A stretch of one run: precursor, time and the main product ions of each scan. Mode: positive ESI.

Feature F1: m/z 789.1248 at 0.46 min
[623.0307,176], [622.0289,999], [169.1061,30], [168.1020,342], [152.0796,68], [151.0743,668]

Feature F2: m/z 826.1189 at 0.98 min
[624.0361,22], [623.0334,137], [622.0284,999], [205.0969,151], [189.0727,31], [188.0699,246]

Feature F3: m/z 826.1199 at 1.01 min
[624.0391,29], [623.0338,132], [622.0286,999], [206.0913,25], [205.0963,169], [203.0539,25], [189.0749,34], [188.0711,254], [146.0611,34]

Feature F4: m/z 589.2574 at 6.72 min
[522.2000,192], [521.1975,636], [506.2347,71], [505.2325,402], [504.1910,317], [503.1879,999], [487.2248,65], [386.2771,76], [385.2749,353], [367.1944,243], [207.9984,108], [173.0205,70], [145.1010,53], [120.9663,69]

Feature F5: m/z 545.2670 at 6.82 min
[526.3298,51], [521.1974,39], [505.2328,172], [503.1873,77], [487.2216,32], [484.2494,31], [483.2493,60], [367.1946,42], [258.1089,38], [185.0765,57], [184.0733,999], [152.0572,34], [125.0008,37], [104.1074,250]

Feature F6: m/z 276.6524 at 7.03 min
[228.9803,163], [210.9662,183], [198.9685,149], [190.9639,127], [184.0739,999], [180.9599,160], [172.9513,113], [154.9429,249], [139.0307,112], [136.9314,135], [131.0014,224], [124.9980,140], [112.9896,145], [104.1061,447]

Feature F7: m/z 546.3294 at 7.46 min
[184.0728,301], [153.0585,101], [152.0567,999], [104.1070,42]

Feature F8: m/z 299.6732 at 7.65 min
[246.9883,92], [216.9778,302], [210.9745,108], [198.9673,196], [190.9606,97], [184.0737,999], [180.9565,133], [154.9445,180], [149.0114,187], [131.0003,181], [125.0004,124], [112.9893,211], [104.1089,386], [86.1000,109]

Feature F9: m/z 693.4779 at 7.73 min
[693.4783,999], [341.3065,44], [184.0727,117]

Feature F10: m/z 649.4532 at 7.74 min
[649.4501,999], [646.4101,15], [184.0737,145]

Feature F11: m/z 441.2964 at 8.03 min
[441.2989,999], [440.3175,47]

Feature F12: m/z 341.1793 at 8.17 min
[341.1801,999], [269.1076,29], [251.0956,40], [241.0777,41], [229.0706,33], [223.0639,39], [211.0642,63], [201.0406,34], [184.0417,28], [183.0293,37], [175.0382,26], [155.0362,24], [123.0105,24], [111.9817,25]

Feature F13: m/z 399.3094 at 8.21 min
[399.3102,999], [355.2144,19], [338.2118,25], [337.2054,113], [311.2891,34], [231.0766,28], [184.0757,26], [175.0212,25], [163.0161,37], [124.9981,28]

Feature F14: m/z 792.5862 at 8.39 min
[792.5906,87], [606.5551,130], [605.5542,242], [186.0768,24], [185.0784,82], [184.0733,999]

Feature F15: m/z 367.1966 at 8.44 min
[367.1957,999], [277.1069,37], [237.0789,29], [228.0651,32], [227.0553,30], [215.0590,39], [205.0395,37], [145.0955,28], [137.0284,31], [123.0088,38], [117.0674,28], [97.9673,35], [56.9661,42]

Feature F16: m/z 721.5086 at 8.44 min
[721.5096,999], [719.4339,36], [718.5732,42], [718.4266,77], [462.3370,28], [391.2663,28], [374.2173,79], [373.2115,358], [369.2303,29], [367.1925,29], [337.2010,37], [186.0781,43], [185.0771,50], [184.0733,820]

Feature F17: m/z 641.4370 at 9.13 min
[641.4372,999], [184.0677,42]

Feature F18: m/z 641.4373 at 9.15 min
[641.4360,999], [184.0741,48]

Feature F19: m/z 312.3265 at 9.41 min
[312.3273,999], [88.0765,118]

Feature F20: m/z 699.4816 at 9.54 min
[699.4798,999], [561.5276,44], [364.2595,52], [340.2907,63], [339.2915,451], [337.2719,42], [313.2767,76], [311.2575,27], [308.3030,36], [279.2672,60], [266.2878,22], [184.0721,187], [121.1055,28], [109.1013,50]

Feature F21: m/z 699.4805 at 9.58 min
[699.4791,999], [666.5996,76], [665.6008,130], [561.5273,114], [401.3592,88], [385.3323,72], [384.3293,232], [364.2637,201], [339.2903,762], [337.2725,95], [313.2769,197], [279.2691,86], [265.2557,85], [184.0729,342]

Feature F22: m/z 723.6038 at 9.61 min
[723.6041,999], [721.5869,21], [720.5819,38], [364.2606,10], [339.2920,26], [337.2731,10], [185.0777,37], [184.0736,484], [124.9996,15]

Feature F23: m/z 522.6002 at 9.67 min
[522.5995,999], [520.5833,124], [270.3184,32], [184.0724,151]

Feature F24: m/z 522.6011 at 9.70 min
[522.5973,999], [520.5839,113], [381.3184,29], [270.3221,40], [184.0742,155]

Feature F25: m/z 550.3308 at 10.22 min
[550.3297,999], [296.2560,764], [184.0776,506]

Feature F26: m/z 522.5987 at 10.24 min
[522.5995,999], [520.5859,80], [381.3276,29], [185.0757,20], [184.0733,112]

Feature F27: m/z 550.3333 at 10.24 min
[493.9965,268], [296.2593,755], [282.2794,999], [184.0739,515]

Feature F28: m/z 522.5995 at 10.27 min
[522.5999,999], [520.5809,76], [381.3280,20], [270.3152,17], [184.0738,135]

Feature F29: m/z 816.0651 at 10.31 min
[816.0651,888], [814.5509,60], [813.6146,23], [812.6124,24], [674.5222,22], [673.5218,26], [337.1109,25], [186.0775,39], [185.0773,142], [184.0737,999], [125.0021,21]

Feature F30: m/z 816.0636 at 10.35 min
[816.0637,999], [814.5516,118], [813.6111,23], [812.6079,44], [674.5246,19], [673.5161,43], [186.0763,31], [185.0762,110], [184.0737,797]

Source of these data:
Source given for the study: food metagenome
Mass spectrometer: maXis
Extract: ethanol
Material: food and beverage
Method: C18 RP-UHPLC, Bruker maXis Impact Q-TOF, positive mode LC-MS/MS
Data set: Global Foodomics dataset 3500
